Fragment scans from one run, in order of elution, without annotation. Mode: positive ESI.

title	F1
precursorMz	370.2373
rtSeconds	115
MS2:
120.061 6070
127.085 6427
148.052 3570
174.114 3930
176.128 10000
269.124 5502
271.154 5000
342.145 5072
354.178 4928
368.224 3715
$$$$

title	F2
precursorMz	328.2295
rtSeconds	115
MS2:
116.066 580
156.086 720
183.062 607
203.097 640
213.126 867
283.175 8540
284.181 1040
297.075 613
326.207 1813
328.230 10000
$$$$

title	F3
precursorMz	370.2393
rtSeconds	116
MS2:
110.068 889
132.099 802
176.122 1014
218.229 1082
262.174 1429
303.840 1102
309.248 773
322.123 889
368.175 928
370.240 10000
$$$$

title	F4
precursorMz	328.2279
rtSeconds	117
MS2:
89.059 549
133.084 1495
172.862 642
177.112 647
191.094 461
247.118 683
283.173 10000
284.173 1082
285.278 662
310.188 1185
$$$$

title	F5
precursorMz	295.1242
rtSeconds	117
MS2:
87.046 717
120.078 1039
134.102 651
136.074 1854
166.084 7554
167.088 1164
186.090 901
232.096 756
278.091 795
295.128 10000
$$$$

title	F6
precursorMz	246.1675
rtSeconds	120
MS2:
143.120 1891
168.096 2246
186.110 1512
227.094 1655
228.142 1537
244.133 1489
246.165 10000
$$$$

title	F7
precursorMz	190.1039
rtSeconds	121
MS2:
102.052 1061
118.082 1630
144.100 10000
144.152 540
145.104 1582
172.090 1514
190.107 8022
$$$$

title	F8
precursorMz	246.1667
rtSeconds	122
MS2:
85.029 3812
86.093 10000
110.067 3703
169.093 5693
188.103 4198
218.191 3205
$$$$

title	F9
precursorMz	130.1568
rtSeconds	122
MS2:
89.506 2417
98.513 2327
99.516 483
110.020 2930
130.157 10000
$$$$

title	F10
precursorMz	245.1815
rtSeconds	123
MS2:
86.093 7246
107.047 909
168.106 442
172.035 695
174.090 543
175.074 1237
199.174 631
228.134 1124
245.183 10000
$$$$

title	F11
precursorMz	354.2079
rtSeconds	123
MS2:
120.081 2152
160.095 4438
169.097 1929
204.119 7085
257.145 2130
263.131 2489
292.174 2108
308.204 1996
310.190 10000
336.205 2130
$$$$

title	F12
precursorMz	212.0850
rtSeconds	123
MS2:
195.104 10000
$$$$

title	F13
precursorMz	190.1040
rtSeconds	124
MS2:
118.083 1204
144.042 450
144.099 10000
162.060 505
172.095 2368
173.105 529
190.105 5454
$$$$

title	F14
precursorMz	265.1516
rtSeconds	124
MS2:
85.062 1495
120.077 10000
120.103 1333
149.081 937
167.089 1388
219.058 1207
222.898 1405
226.059 883
263.148 1639
265.150 8740
$$$$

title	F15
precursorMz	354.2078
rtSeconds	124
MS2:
116.090 2678
139.056 2710
159.079 3193
159.094 3291
204.123 5776
264.168 3130
282.186 3967
292.171 3000
310.187 3645
354.212 10000
$$$$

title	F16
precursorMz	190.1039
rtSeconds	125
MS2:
144.100 10000
172.094 1606
190.105 5244
$$$$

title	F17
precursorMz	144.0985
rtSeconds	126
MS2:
85.066 524
122.014 2925
144.100 10000
$$$$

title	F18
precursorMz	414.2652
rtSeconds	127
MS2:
114.089 1248
162.048 775
176.124 1180
220.152 1578
226.103 767
228.119 1256
265.158 775
274.188 820
281.097 1038
414.266 10000
$$$$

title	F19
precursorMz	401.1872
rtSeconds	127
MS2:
181.108 1508
205.120 1958
211.095 1493
212.090 10000
213.091 2240
254.167 1295
308.665 1310
342.076 1381
393.834 1577
399.189 2211
$$$$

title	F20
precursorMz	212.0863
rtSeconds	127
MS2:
130.084 1810
170.072 1946
195.026 1432
212.090 10000
$$$$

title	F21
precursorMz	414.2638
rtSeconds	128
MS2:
115.075 798
136.062 1037
162.039 708
220.147 1436
228.123 1913
264.179 1069
265.145 740
281.097 2549
285.165 985
414.266 10000
$$$$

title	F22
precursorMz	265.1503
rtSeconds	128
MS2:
120.080 832
136.074 1483
159.076 977
166.084 3491
222.992 1627
246.199 398
263.143 1736
265.150 10000
$$$$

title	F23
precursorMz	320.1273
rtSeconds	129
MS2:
130.063 3472
139.069 3644
171.099 7837
172.037 2955
173.124 2955
188.067 2715
230.065 3953
261.136 10000
303.139 4811
304.146 3333
$$$$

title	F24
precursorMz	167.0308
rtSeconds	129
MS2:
84.956 1311
104.950 612
117.088 1154
123.068 1451
131.102 2588
149.113 2571
167.033 10000
$$$$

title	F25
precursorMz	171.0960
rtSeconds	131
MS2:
130.015 556
137.989 653
171.098 10000
$$$$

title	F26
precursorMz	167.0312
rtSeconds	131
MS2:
105.030 1161
123.044 1970
149.113 4780
167.032 10000
$$$$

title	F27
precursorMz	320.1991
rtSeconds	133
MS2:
102.089 4023
156.074 4083
172.102 5207
175.070 5977
177.106 6390
188.109 5030
197.160 5740
201.107 10000
273.083 4733
276.994 5503
$$$$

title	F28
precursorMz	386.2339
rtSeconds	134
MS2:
144.062 2056
147.079 1462
214.077 1542
228.114 1779
243.153 1542
341.179 3181
342.189 1641
350.217 2649
369.232 1976
386.236 10000
$$$$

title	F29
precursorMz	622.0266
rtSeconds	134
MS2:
101.071 610
240.143 621
247.946 565
389.245 593
393.966 792
421.157 667
544.856 741
558.013 1060
620.318 718
622.029 10000
$$$$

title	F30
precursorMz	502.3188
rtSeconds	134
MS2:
264.173 933
278.121 788
308.200 1092
343.183 1259
352.235 1121
388.731 1034
493.578 795
499.924 882
500.292 1019
502.319 10000
$$$$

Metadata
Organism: Homo sapiens
Acquired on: maXis
Preparation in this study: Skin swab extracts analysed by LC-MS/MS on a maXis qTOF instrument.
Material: skin swab extract
Dataset: skin swabs
Tags: skin swabs, lesions
